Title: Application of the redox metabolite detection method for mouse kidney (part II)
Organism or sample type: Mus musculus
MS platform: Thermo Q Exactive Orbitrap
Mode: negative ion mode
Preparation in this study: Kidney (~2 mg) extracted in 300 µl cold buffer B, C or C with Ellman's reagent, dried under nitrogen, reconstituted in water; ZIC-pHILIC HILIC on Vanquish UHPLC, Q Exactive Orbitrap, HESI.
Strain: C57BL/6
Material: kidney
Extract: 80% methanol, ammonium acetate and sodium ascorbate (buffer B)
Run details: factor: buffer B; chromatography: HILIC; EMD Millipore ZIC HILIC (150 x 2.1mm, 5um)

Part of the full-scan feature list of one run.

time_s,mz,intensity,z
127,484.328,2.9e5,1
127,315.175,2.8e5,-
127,540.331,2.8e5,1
127,488.360,2.5e5,1
127,212.129,2.3e5,-
127,463.283,2.0e5,-
127,457.235,1.8e5,-
127,458.313,1.5e5,-
127,243.015,1.4e5,-
127,313.057,1.3e5,-
127,498.262,1.2e5,-
127,522.356,1.2e5,-
127,816.543,1.2e5,-
127,872.602,1.2e5,-
127,181.087,1.2e5,-
127,608.358,1.1e5,1
127,673.484,1.1e5,-
127,566.347,1.1e5,-
127,826.563,1.0e5,-
127,160.098,9.0e4,-
127,514.375,9.0e4,-
127,806.502,8.7e4,-
127,497.271,8.3e4,-
127,229.018,8.1e4,-
127,509.331,8.1e4,-
127,518.326,7.7e4,-
127,492.310,7.3e4,-
127,416.339,7.3e4,-
127,431.317,7.0e4,-
127,227.165,7.0e4,-
127,269.139,6.8e4,-
128,494.326,3.6e5,-
128,327.139,1.6e5,-
128,424.344,1.0e5,-
128,258.117,5.5e5,1
128,554.312,3.7e5,1
128,155.108,3.0e5,-
128,459.251,2.1e5,-
128,464.278,1.5e5,-
128,315.138,1.4e5,-
